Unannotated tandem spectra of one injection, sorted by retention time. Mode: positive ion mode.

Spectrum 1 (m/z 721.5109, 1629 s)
peakList = {184.0575: 78, 465.4842: 102, 565.6281: 70, 581.4957: 78, 609.7001: 77, 623.6436: 89, 635.6599: 74, 637.4258: 137, 651.6934: 103, 660.8895: 67, 663.5847: 109, 702.6633: 253, 703.6807: 999, 704.6914: 91}

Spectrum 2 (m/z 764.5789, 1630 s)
peakList = {480.3860: 81, 484.3851: 78, 508.5203: 121, 623.6158: 103, 632.3154: 77, 663.3965: 116, 666.6790: 96, 704.2498: 85, 706.6574: 195, 707.8693: 85, 722.7020: 122, 745.7021: 483, 746.6700: 999, 747.6595: 160}

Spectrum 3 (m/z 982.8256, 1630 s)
peakList = {504.3775: 20, 522.4475: 14, 718.6778: 59, 898.7354: 17, 922.8193: 23, 923.7196: 13, 924.9847: 16, 936.9193: 13, 937.9733: 29, 953.2018: 22, 963.7795: 47, 964.9002: 172, 965.9116: 13, 982.8350: 999}

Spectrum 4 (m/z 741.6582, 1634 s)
peakList = {467.3884: 76, 468.5502: 95, 505.4595: 85, 545.5339: 67, 603.3676: 140, 643.5646: 214, 645.7950: 90, 657.7787: 76, 681.5916: 144, 683.5401: 174, 699.6381: 117, 722.6728: 140, 723.7285: 999, 724.6805: 291}

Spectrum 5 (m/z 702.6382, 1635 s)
peakList = {339.3495: 145, 342.3275: 55, 364.2910: 427, 493.4052: 59, 494.5340: 71, 564.5634: 58, 590.5471: 91, 604.3745: 119, 618.5270: 171, 632.5689: 101, 646.6276: 113, 660.7186: 51, 684.5588: 999, 685.4936: 381}

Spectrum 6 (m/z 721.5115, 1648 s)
peakList = {184.0665: 50, 365.4219: 62, 525.5754: 57, 609.7463: 58, 623.6317: 110, 625.6715: 68, 637.7346: 98, 651.6143: 72, 660.8569: 74, 661.7229: 56, 685.7581: 61, 702.7133: 406, 703.6696: 999, 704.6546: 122}

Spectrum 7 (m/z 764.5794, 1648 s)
peakList = {497.6682: 75, 508.5023: 127, 623.6687: 129, 665.5703: 114, 703.7179: 93, 704.6442: 103, 706.6804: 106, 708.6074: 84, 721.4515: 90, 722.5757: 82, 728.7687: 104, 745.5946: 507, 746.6386: 999, 747.5914: 347}

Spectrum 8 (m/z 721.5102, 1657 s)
peakList = {183.9995: 77, 303.3493: 73, 397.4503: 56, 464.5333: 58, 465.4736: 96, 609.5223: 102, 623.6604: 97, 637.7384: 63, 651.7061: 87, 685.5825: 65, 693.8337: 82, 702.7028: 300, 703.7080: 999, 704.6143: 69}

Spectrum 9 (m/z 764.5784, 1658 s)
peakList = {351.2292: 89, 497.5453: 77, 508.5828: 191, 623.5890: 155, 693.7911: 111, 703.8257: 124, 706.5756: 108, 708.7472: 129, 721.7821: 102, 722.7314: 112, 728.8723: 85, 745.6353: 479, 746.6781: 999, 747.6080: 395}

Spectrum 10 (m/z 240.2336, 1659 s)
peakList = {72.0558: 240, 86.0354: 959, 100.1360: 999, 150.1829: 234, 152.1047: 186, 155.1975: 162, 166.1931: 186, 169.1821: 244, 184.1495: 158, 194.2072: 165, 206.1679: 150, 207.2121: 212, 208.2498: 134, 222.1931: 396}

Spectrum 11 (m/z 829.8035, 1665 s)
peakList = {523.7974: 730, 524.6110: 431, 570.1005: 477, 571.1359: 999, 572.0313: 328, 812.8038: 118}

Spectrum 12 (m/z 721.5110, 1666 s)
peakList = {184.0847: 93, 464.1577: 69, 465.4366: 129, 581.5685: 62, 623.8342: 123, 637.7546: 89, 639.4177: 65, 651.7277: 121, 661.5115: 73, 674.7118: 66, 685.6696: 61, 702.7990: 459, 703.6858: 999, 704.6533: 144}

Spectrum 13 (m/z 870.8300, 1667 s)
peakList = {345.3448: 94, 486.3619: 194, 523.5936: 85, 531.9235: 101, 559.7151: 102, 603.7756: 133, 616.7139: 94, 712.8843: 99, 729.5477: 143, 759.7701: 94, 771.7634: 93, 794.7852: 94, 852.0982: 294, 852.8344: 999}

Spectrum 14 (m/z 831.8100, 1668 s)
peakList = {523.5482: 84, 524.5308: 255, 525.5397: 234, 570.6618: 353, 571.6133: 999, 572.6074: 985, 814.8841: 81}

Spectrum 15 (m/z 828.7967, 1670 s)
peakList = {523.5038: 145, 545.5092: 67, 569.7759: 999, 571.4860: 144, 572.4771: 60, 599.5079: 87, 600.5131: 41}

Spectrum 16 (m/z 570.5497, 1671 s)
peakList = {121.0766: 55, 123.1138: 57, 135.0886: 100, 137.1492: 68, 149.1026: 71, 207.2399: 44, 225.1964: 493, 254.3145: 205, 271.3395: 73, 272.3357: 999, 299.2702: 136, 328.3770: 131, 496.5652: 93}

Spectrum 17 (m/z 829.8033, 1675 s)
peakList = {523.5093: 144, 524.5192: 239, 570.6080: 556, 571.5739: 999, 813.8221: 48}

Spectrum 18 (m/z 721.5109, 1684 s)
peakList = {184.0426: 106, 351.2242: 999, 352.2115: 884, 353.3030: 245, 409.3606: 46, 464.3807: 56, 465.4551: 66, 609.6465: 44, 637.5397: 77, 651.6280: 58, 685.6367: 52, 702.5982: 330, 703.6461: 804, 704.4692: 118}

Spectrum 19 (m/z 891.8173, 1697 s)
peakList = {268.3017: 74, 338.3073: 132, 341.3546: 999, 605.6014: 730}

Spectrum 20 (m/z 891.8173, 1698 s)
peakList = {341.3744: 619, 605.5997: 999, 873.9280: 64}

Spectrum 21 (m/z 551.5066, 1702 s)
peakList = {95.0861: 409, 97.1018: 147, 109.1018: 286, 111.1175: 56, 123.1176: 165, 125.1332: 32, 137.1333: 76, 151.1489: 33, 165.1650: 30, 221.2279: 39, 239.2386: 316, 495.2692: 19, 551.5021: 999}

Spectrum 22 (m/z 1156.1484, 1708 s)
peakList = {268.3015: 76, 338.3073: 204, 605.6015: 999, 606.6047: 196}

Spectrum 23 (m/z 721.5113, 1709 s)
peakList = {184.1131: 137, 353.2904: 108, 397.4346: 99, 437.5084: 70, 464.5142: 85, 623.5638: 234, 650.9287: 75, 651.6729: 73, 661.5357: 98, 663.4827: 96, 665.6243: 69, 685.6998: 65, 702.6619: 607, 703.6649: 999}

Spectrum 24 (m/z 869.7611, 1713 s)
peakList = {563.5018: 41, 565.5095: 74, 573.5323: 83, 577.5705: 57, 585.4932: 311, 587.5325: 388, 591.5607: 106, 599.5305: 463, 601.5476: 131, 613.5442: 715, 627.5727: 93, 851.8215: 51, 869.7585: 999}

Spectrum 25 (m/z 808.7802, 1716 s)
peakList = {101.0521: 276, 133.9147: 277, 146.9817: 999, 184.0739: 603, 210.1410: 283, 241.9238: 315, 357.1824: 302, 383.3957: 310, 399.1522: 552, 499.2309: 364, 538.4813: 345, 625.5275: 352, 684.5515: 337, 789.5667: 312}

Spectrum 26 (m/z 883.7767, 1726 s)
peakList = {573.5366: 68, 577.5486: 117, 579.5887: 84, 599.5433: 999, 600.5078: 44, 601.5350: 583, 605.5718: 111, 627.5557: 777, 628.5304: 42, 883.7688: 907}

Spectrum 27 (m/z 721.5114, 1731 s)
peakList = {184.1389: 81, 387.2446: 111, 459.4519: 73, 465.4815: 117, 623.6524: 84, 659.7776: 66, 660.9913: 164, 677.2400: 81, 679.8113: 88, 685.8014: 90, 693.6562: 71, 702.7540: 547, 703.7012: 999, 704.5441: 78}

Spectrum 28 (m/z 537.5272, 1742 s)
peakList = {99.0398: 140, 127.1045: 155, 141.1342: 144, 155.1324: 224, 169.1061: 211, 225.1241: 299, 239.1814: 140, 263.2444: 297, 281.1453: 999, 297.2288: 301, 299.3493: 142, 519.3356: 251, 520.1342: 149, 537.5212: 339}

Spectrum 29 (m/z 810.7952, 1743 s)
peakList = {133.0862: 865, 146.9822: 668, 184.0738: 999, 247.2063: 378, 291.2335: 565, 323.9842: 503, 413.2064: 355, 463.2896: 357, 537.4954: 589, 546.6126: 395, 566.8398: 400, 568.0713: 428, 683.6278: 407, 745.4082: 362}

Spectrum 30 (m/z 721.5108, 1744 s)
peakList = {184.1259: 143, 525.2780: 77, 549.4742: 97, 595.4802: 81, 597.5693: 111, 607.6920: 99, 609.4407: 80, 622.7578: 78, 625.5177: 84, 637.4774: 84, 665.6225: 117, 702.6629: 634, 703.5848: 999, 704.4960: 207}

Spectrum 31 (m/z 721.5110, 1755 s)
peakList = {184.0851: 149, 527.5374: 94, 595.5248: 131, 617.4612: 103, 622.6415: 90, 637.6561: 75, 661.0031: 76, 661.6516: 107, 663.5284: 101, 665.1827: 248, 678.4753: 76, 679.6654: 115, 702.6843: 495, 703.6905: 999}

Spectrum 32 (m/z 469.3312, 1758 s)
peakList = {157.1007: 62, 189.1678: 74, 329.2083: 999, 357.3142: 63, 371.4247: 173, 385.3246: 68, 387.2078: 96, 397.0498: 62, 399.3506: 95, 409.3841: 134, 411.4374: 170, 427.4417: 82, 451.3465: 530, 452.3240: 172}

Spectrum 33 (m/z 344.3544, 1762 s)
peakList = {106.1049: 110, 212.1740: 64, 231.2839: 66, 245.3113: 73, 271.3172: 50, 284.3371: 275, 286.3270: 167, 288.3206: 112, 296.3398: 149, 298.1213: 42, 326.3935: 999, 327.2845: 672, 328.2372: 41}

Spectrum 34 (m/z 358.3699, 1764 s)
peakList = {84.0068: 42, 106.0869: 86, 230.1801: 42, 236.1288: 60, 271.2067: 46, 284.3498: 63, 298.1954: 74, 339.3085: 775, 340.2949: 999, 341.1634: 244}

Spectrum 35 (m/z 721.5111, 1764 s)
peakList = {184.0311: 184, 353.9238: 103, 465.3528: 86, 492.4396: 87, 535.6802: 90, 625.4113: 128, 651.6165: 114, 660.4358: 201, 661.5338: 179, 663.5140: 151, 665.5771: 118, 702.6382: 312, 703.5801: 999, 704.4430: 256}

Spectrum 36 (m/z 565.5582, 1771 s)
peakList = {127.0802: 220, 141.0173: 233, 155.0921: 209, 169.0685: 262, 183.0917: 292, 239.1455: 167, 253.1727: 240, 281.2331: 682, 291.2233: 271, 297.2982: 351, 299.3124: 176, 309.2305: 999, 327.2732: 161, 547.3388: 515}

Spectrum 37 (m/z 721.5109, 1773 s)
peakList = {184.0696: 326, 315.2669: 99, 464.4183: 118, 497.5508: 165, 505.5726: 133, 553.3690: 111, 597.5181: 117, 623.6285: 225, 637.4883: 149, 661.5168: 180, 663.8000: 207, 685.6163: 141, 702.6105: 491, 703.5937: 999}

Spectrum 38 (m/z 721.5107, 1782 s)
peakList = {184.0593: 406, 397.3502: 127, 451.4927: 133, 514.3035: 122, 593.5005: 123, 597.7342: 152, 605.5385: 121, 636.5759: 237, 647.5846: 132, 661.5051: 197, 663.6910: 221, 665.7114: 133, 702.8088: 218, 703.6442: 999}

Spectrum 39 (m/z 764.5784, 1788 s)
peakList = {184.1854: 201, 521.5033: 95, 577.8398: 113, 597.6252: 107, 623.5446: 163, 639.3510: 128, 663.4674: 203, 664.1099: 130, 693.1044: 107, 704.5098: 228, 728.8333: 145, 745.6818: 527, 746.6214: 999, 747.5132: 188}

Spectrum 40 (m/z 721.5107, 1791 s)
peakList = {103.9084: 355, 172.1122: 432, 184.0743: 999, 197.7973: 317, 264.7315: 342, 283.2625: 306, 316.8982: 321, 382.7229: 308, 405.1826: 519, 426.0474: 318, 470.8354: 513, 510.6540: 345, 536.6472: 310, 600.1716: 352}

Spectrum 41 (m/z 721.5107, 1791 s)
peakList = {184.0182: 361, 333.2910: 95, 397.3710: 127, 533.5295: 117, 538.6428: 104, 609.6059: 106, 637.6414: 85, 648.5671: 113, 651.5038: 91, 661.3794: 209, 663.5031: 124, 674.9623: 90, 702.6183: 173, 703.6659: 999}

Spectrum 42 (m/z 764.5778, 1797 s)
peakList = {354.1940: 81, 480.3477: 86, 505.5408: 76, 540.7226: 94, 663.6484: 101, 679.9866: 93, 682.2178: 69, 704.5584: 134, 706.4592: 229, 722.4800: 103, 727.8319: 95, 728.8193: 61, 746.5074: 999, 747.4883: 227}

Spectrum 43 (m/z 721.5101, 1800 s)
peakList = {176.8205: 209, 181.2202: 238, 184.0741: 999, 195.0712: 210, 329.2142: 262, 336.9517: 215, 342.9711: 250, 387.6695: 217, 456.4797: 382, 661.0908: 256, 684.0399: 212, 696.7961: 229, 704.0054: 267, 721.5081: 496}

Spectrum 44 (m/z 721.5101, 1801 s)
peakList = {184.0720: 177, 389.1926: 122, 397.3604: 155, 479.5276: 120, 508.5748: 138, 593.6046: 145, 597.4999: 139, 653.7792: 128, 661.5771: 377, 663.4615: 317, 664.5020: 166, 693.5351: 146, 702.5526: 272, 703.7234: 999}

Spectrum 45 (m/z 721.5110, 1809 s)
peakList = {109.9485: 215, 124.8635: 192, 142.1512: 209, 184.0746: 999, 270.8125: 284, 323.3975: 221, 328.2964: 188, 369.4427: 209, 399.2251: 207, 442.9498: 216, 453.7091: 186, 474.4133: 194, 550.9949: 209, 657.4549: 207}

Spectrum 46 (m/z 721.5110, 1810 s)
peakList = {184.1331: 275, 291.3456: 163, 421.4123: 149, 587.1168: 154, 623.6472: 490, 649.6235: 190, 653.1426: 220, 661.5954: 298, 662.7432: 167, 663.6174: 482, 665.7158: 256, 685.9549: 190, 702.9009: 556, 703.7767: 999}

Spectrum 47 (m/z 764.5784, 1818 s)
peakList = {307.1904: 162, 392.3496: 178, 497.4528: 206, 607.4005: 163, 663.7452: 214, 666.5739: 315, 680.8950: 243, 694.9066: 269, 704.5016: 393, 706.6567: 221, 729.4800: 163, 745.7850: 412, 746.6525: 999, 747.6591: 520}

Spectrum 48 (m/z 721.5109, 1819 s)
peakList = {90.0952: 277, 104.8789: 249, 151.9037: 272, 151.9840: 256, 179.7809: 313, 184.0751: 999, 306.8712: 294, 346.8302: 272, 356.2969: 465, 364.6674: 317, 463.9829: 332, 492.1690: 307, 509.3806: 303, 721.5111: 685}

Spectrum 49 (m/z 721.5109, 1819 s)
peakList = {183.9958: 159, 397.2106: 114, 575.6697: 102, 577.7042: 106, 597.6458: 189, 620.6334: 131, 623.5523: 118, 634.5846: 121, 639.1019: 147, 649.4689: 102, 661.1442: 127, 663.2579: 395, 702.8900: 460, 703.6562: 999}

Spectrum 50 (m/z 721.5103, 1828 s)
peakList = {182.1477: 238, 184.0752: 999, 268.7098: 269, 275.0019: 250, 300.0579: 252, 348.3825: 252, 417.8143: 267, 445.1521: 237, 520.4511: 272, 528.3647: 286, 593.3878: 312, 651.6486: 244}

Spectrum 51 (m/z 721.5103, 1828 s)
peakList = {397.2968: 178, 433.4105: 166, 573.5978: 197, 605.2952: 163, 606.8662: 251, 619.6837: 219, 636.5913: 182, 638.9344: 263, 661.2504: 305, 662.8194: 319, 663.5005: 337, 675.5061: 162, 702.7751: 315, 703.7441: 999}

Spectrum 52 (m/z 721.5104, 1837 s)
peakList = {100.9352: 341, 102.1409: 270, 121.9724: 313, 184.0743: 999, 217.8147: 272, 228.8297: 469, 308.3844: 332, 320.7387: 295, 419.8243: 291, 480.3266: 289, 483.9517: 292, 556.0962: 302, 572.8677: 312, 721.5016: 663}

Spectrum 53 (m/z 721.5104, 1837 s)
peakList = {349.2343: 139, 397.3419: 123, 537.4697: 154, 571.1899: 172, 581.0192: 145, 597.6210: 198, 626.7044: 123, 633.0104: 150, 661.2878: 272, 663.5324: 244, 678.7088: 129, 685.2684: 142, 702.7523: 309, 703.5525: 999}

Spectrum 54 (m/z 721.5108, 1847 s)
peakList = {184.1435: 323, 255.1340: 142, 366.4365: 250, 397.3536: 342, 603.4217: 228, 636.5592: 177, 638.8454: 287, 639.7007: 163, 661.5417: 173, 663.4499: 404, 677.6599: 172, 693.4733: 127, 702.5074: 178, 703.6123: 999}

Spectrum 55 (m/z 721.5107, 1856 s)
peakList = {123.9809: 373, 132.8951: 257, 135.1343: 283, 184.0754: 999, 195.1323: 294, 224.9964: 288, 258.1572: 263, 285.1877: 282, 330.8607: 257, 402.1309: 258, 500.4055: 280, 550.2843: 289, 581.0721: 292, 721.5056: 541}

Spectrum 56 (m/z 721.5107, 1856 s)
peakList = {183.9842: 507, 381.3471: 197, 580.5676: 374, 597.5193: 523, 623.4207: 372, 632.5935: 371, 636.6998: 219, 639.2153: 375, 661.4808: 513, 662.6637: 336, 677.5328: 233, 696.4099: 220, 702.9785: 607, 703.6665: 999}

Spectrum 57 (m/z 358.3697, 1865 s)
peakList = {88.1245: 104, 106.1238: 92, 263.1541: 49, 298.2676: 81, 312.3109: 46, 339.2810: 485, 340.2830: 999, 341.3501: 255, 342.0327: 51}

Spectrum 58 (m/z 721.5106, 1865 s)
peakList = {184.0645: 144, 451.3138: 191, 465.5044: 171, 533.3099: 216, 540.5276: 142, 557.2845: 190, 581.2530: 144, 607.5213: 153, 636.4763: 229, 639.3193: 192, 653.0496: 456, 663.5525: 672, 703.5427: 999, 704.4895: 153}

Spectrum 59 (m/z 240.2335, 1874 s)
peakList = {86.1192: 999, 150.1555: 304, 156.1271: 80, 164.1738: 85, 169.2053: 301, 172.9940: 216, 180.1746: 512, 181.1610: 645, 184.0580: 84, 194.2315: 198, 198.2092: 114, 206.2129: 124, 222.1417: 368, 223.1160: 223}

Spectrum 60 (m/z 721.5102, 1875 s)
peakList = {335.4054: 195, 571.4880: 215, 597.4684: 260, 605.5413: 218, 609.5088: 306, 636.4106: 189, 637.6364: 428, 639.3998: 520, 653.1917: 368, 661.5112: 234, 662.8277: 312, 663.5700: 199, 702.5579: 623, 703.6681: 999}

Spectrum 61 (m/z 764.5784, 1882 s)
peakList = {526.3256: 196, 600.2236: 144, 628.9808: 141, 651.4661: 154, 663.4863: 120, 679.4803: 240, 682.9496: 142, 696.3904: 203, 704.7784: 137, 705.5439: 175, 706.6030: 222, 734.1659: 149, 745.5908: 459, 746.6186: 999}

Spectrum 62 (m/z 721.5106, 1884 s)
peakList = {312.3504: 294, 334.2517: 253, 352.7897: 399, 365.3997: 426, 397.2629: 481, 557.1851: 279, 633.5796: 477, 636.2540: 362, 638.9195: 294, 661.5925: 642, 663.5588: 782, 702.5790: 493, 703.7695: 999, 704.6646: 493}

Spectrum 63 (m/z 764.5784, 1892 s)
peakList = {532.7447: 108, 639.3635: 103, 662.7630: 124, 663.4532: 106, 664.7257: 142, 679.1874: 163, 682.1923: 102, 704.6473: 233, 705.5416: 116, 706.7918: 106, 721.6387: 114, 745.6068: 236, 746.5535: 999, 747.4784: 168}

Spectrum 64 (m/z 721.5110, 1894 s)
peakList = {184.1036: 348, 397.3522: 350, 580.8925: 321, 603.1462: 259, 623.5477: 341, 636.5153: 351, 639.1981: 986, 653.1827: 254, 661.4633: 524, 662.8184: 260, 663.5192: 670, 676.4785: 274, 702.8505: 346, 703.5782: 999}

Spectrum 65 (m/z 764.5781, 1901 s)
peakList = {265.9048: 107, 493.4906: 134, 599.9438: 192, 663.5568: 237, 677.7396: 178, 682.0314: 204, 696.2443: 228, 697.2220: 157, 704.6360: 271, 708.7122: 159, 735.1015: 112, 745.8338: 189, 746.5463: 999, 747.6565: 323}

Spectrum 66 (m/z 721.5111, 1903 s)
peakList = {457.3348: 194, 465.3618: 199, 562.5126: 234, 591.2792: 216, 597.5206: 367, 632.5171: 385, 639.4417: 514, 651.5681: 196, 652.9305: 332, 661.4144: 621, 663.5286: 515, 685.5802: 228, 703.4112: 999, 704.2604: 256}

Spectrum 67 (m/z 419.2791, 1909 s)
peakList = {127.1139: 103, 148.9295: 83, 254.9600: 833, 268.9720: 999, 270.0775: 59, 275.1382: 117, 337.2708: 139, 351.1096: 70, 359.2992: 59, 361.2809: 125, 401.2354: 234, 402.2175: 90}

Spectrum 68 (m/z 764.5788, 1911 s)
peakList = {534.3028: 119, 614.9404: 187, 624.2037: 143, 663.4600: 316, 682.2639: 509, 683.0532: 272, 696.5545: 167, 704.5696: 192, 705.6362: 230, 706.5795: 157, 728.2321: 158, 745.6926: 141, 746.6746: 999, 747.6337: 261}

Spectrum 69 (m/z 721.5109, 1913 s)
peakList = {184.1188: 342, 397.3434: 273, 454.4651: 254, 571.1030: 267, 636.6438: 256, 637.3987: 332, 639.0463: 999, 639.7227: 567, 653.1606: 506, 661.5059: 393, 663.4492: 680, 675.3209: 267, 685.7833: 345, 703.6025: 776}

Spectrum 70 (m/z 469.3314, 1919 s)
peakList = {327.3415: 65, 329.1866: 999, 387.0720: 167, 409.2528: 86, 411.2914: 222, 451.4671: 75, 469.3362: 529}

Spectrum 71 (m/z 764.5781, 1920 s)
peakList = {406.1996: 134, 614.1342: 156, 672.4844: 114, 679.0561: 218, 682.7136: 257, 696.8071: 183, 704.4310: 266, 705.6411: 240, 707.2323: 106, 718.5425: 154, 719.4593: 113, 745.4951: 120, 746.5994: 999, 747.5685: 227}

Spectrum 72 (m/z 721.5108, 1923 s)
peakList = {184.0612: 729, 365.3808: 392, 366.2910: 387, 397.3826: 756, 441.4783: 303, 464.8158: 385, 581.7161: 348, 595.2961: 297, 597.5568: 357, 638.9953: 999, 653.4254: 495, 661.5797: 849, 663.5162: 480, 703.7462: 835}

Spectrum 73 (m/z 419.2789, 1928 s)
peakList = {127.1475: 81, 149.0742: 63, 187.0812: 41, 254.9279: 668, 268.9693: 999, 293.0910: 47, 301.2081: 42, 335.1721: 41, 337.1200: 115, 351.0234: 79, 375.2752: 46, 401.2837: 185}

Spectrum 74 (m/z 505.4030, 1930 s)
peakList = {193.2379: 164, 305.2943: 137, 354.9818: 157, 361.9406: 130, 375.3350: 139, 419.9355: 156, 423.2315: 589, 437.0363: 239, 445.2309: 276, 446.0810: 146, 447.1905: 228, 487.4236: 999, 488.4151: 301, 497.7870: 129}

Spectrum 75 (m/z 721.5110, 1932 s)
peakList = {184.1055: 168, 338.2886: 165, 347.2794: 190, 378.3414: 160, 397.0754: 216, 581.0193: 173, 605.3943: 167, 636.1281: 345, 639.1111: 639, 661.5145: 262, 663.3850: 795, 702.8777: 218, 703.6227: 999, 704.5709: 167}

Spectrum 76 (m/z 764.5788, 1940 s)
peakList = {295.6790: 87, 497.4371: 134, 614.3965: 119, 624.5585: 149, 663.4631: 209, 680.6838: 103, 681.8640: 122, 682.7699: 327, 696.5145: 278, 704.1139: 193, 706.5594: 99, 745.6904: 163, 746.6385: 999, 747.5117: 160}

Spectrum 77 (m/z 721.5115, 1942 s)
peakList = {184.0927: 199, 304.2372: 205, 397.2871: 329, 464.2581: 132, 571.2934: 150, 581.4044: 263, 639.2038: 779, 653.2575: 201, 663.5140: 239, 677.4214: 232, 678.4589: 265, 685.5862: 347, 702.4680: 295, 703.6727: 999}

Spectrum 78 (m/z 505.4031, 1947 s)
peakList = {253.0797: 348, 355.0340: 203, 361.3090: 249, 365.1385: 240, 369.2303: 203, 423.0897: 767, 437.1356: 837, 442.9342: 192, 445.3105: 506, 447.1069: 350, 461.1895: 198, 487.4031: 999, 488.4112: 404, 497.0471: 314}

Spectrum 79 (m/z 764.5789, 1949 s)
peakList = {464.7892: 105, 465.4781: 88, 663.7357: 367, 682.2042: 141, 683.4271: 111, 684.3268: 71, 693.7153: 80, 696.3617: 204, 697.0772: 146, 704.3150: 296, 705.8684: 93, 745.6692: 145, 746.6361: 999, 747.6183: 154}

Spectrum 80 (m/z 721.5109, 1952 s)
peakList = {397.3317: 312, 571.2095: 360, 581.3542: 176, 603.3341: 246, 615.2893: 168, 619.6046: 342, 636.3708: 563, 638.0000: 175, 639.3744: 999, 653.1671: 353, 661.5289: 525, 663.5281: 612, 702.8256: 259, 703.8989: 447}

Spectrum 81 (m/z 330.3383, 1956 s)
peakList = {102.0998: 120, 106.0929: 87, 119.0802: 151, 190.1624: 93, 199.1298: 91, 217.0891: 139, 231.2887: 122, 244.9943: 99, 248.9472: 235, 262.9935: 113, 268.2082: 555, 272.2654: 170, 287.2127: 171, 312.3198: 999}

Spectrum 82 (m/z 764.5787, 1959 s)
peakList = {663.5182: 261, 666.8870: 184, 674.8029: 144, 682.0511: 293, 683.1937: 218, 696.2175: 122, 697.0903: 357, 705.5458: 203, 728.6735: 146, 729.8658: 135, 733.6149: 166, 745.6078: 269, 746.5776: 999, 747.2455: 215}

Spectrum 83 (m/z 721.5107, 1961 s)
peakList = {223.1223: 54, 237.1119: 46, 397.3290: 45, 466.2477: 45, 571.7012: 47, 581.5069: 97, 639.3338: 141, 652.9833: 306, 661.3489: 123, 678.7354: 49, 702.9019: 84, 703.6325: 279, 704.5206: 82, 721.5170: 999}

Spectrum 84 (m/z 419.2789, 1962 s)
peakList = {127.1395: 58, 149.0963: 76, 254.9328: 818, 268.9876: 999, 275.0732: 125, 293.1551: 41, 337.1904: 187, 359.3036: 59, 363.3723: 79, 401.2737: 115, 402.2821: 61}

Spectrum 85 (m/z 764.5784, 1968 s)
peakList = {600.2736: 219, 609.6833: 217, 623.5823: 183, 624.4174: 252, 663.4462: 220, 679.3169: 190, 682.3660: 204, 696.2066: 283, 704.3932: 274, 705.4455: 205, 706.4672: 290, 745.6721: 231, 746.6651: 999, 747.5930: 224}

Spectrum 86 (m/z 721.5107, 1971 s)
peakList = {519.1328: 265, 552.0438: 218, 557.0801: 230, 579.7646: 283, 597.6015: 263, 633.5377: 277, 636.5697: 384, 639.1260: 999, 646.6000: 327, 653.1555: 525, 661.7150: 486, 663.2561: 751, 702.9961: 268, 703.6777: 962}

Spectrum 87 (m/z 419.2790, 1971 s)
peakList = {85.1111: 53, 127.0792: 73, 148.9973: 52, 254.1086: 41, 254.9260: 494, 268.9426: 999, 274.9579: 116, 337.2092: 143, 401.3115: 75}

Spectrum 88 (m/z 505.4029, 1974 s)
peakList = {255.0207: 280, 341.2027: 209, 379.2086: 348, 417.2912: 211, 423.2363: 691, 424.1810: 237, 437.0526: 279, 445.2831: 642, 447.2751: 221, 448.4039: 196, 461.2538: 262, 486.8245: 315, 487.5825: 999, 488.4360: 868}

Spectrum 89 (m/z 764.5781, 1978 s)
peakList = {465.4728: 150, 600.2620: 126, 605.6467: 156, 615.1328: 134, 663.3093: 264, 676.6459: 152, 682.4595: 315, 696.1755: 385, 697.0968: 131, 704.4231: 286, 706.3203: 119, 746.4874: 999, 747.3998: 216, 754.7723: 137}

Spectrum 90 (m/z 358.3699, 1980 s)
peakList = {106.1027: 89, 133.9721: 43, 161.0614: 41, 227.1957: 45, 264.2663: 47, 271.2380: 59, 273.2547: 49, 313.3441: 56, 322.3802: 96, 340.3874: 999, 349.3445: 96, 358.3665: 891}

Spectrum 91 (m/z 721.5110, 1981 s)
peakList = {397.3375: 253, 414.9849: 325, 441.3365: 204, 465.3399: 221, 491.4103: 220, 505.3350: 326, 533.4189: 230, 636.2344: 508, 639.1052: 443, 653.1413: 261, 661.0781: 910, 663.4470: 935, 689.3419: 257, 703.6019: 999}

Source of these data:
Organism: Homo sapiens
MS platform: LTQ Orbitrap Velos
This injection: material: cells; strain: HEK293T; time: 48 h; treatment: viral protein NSP9 plasmid
Data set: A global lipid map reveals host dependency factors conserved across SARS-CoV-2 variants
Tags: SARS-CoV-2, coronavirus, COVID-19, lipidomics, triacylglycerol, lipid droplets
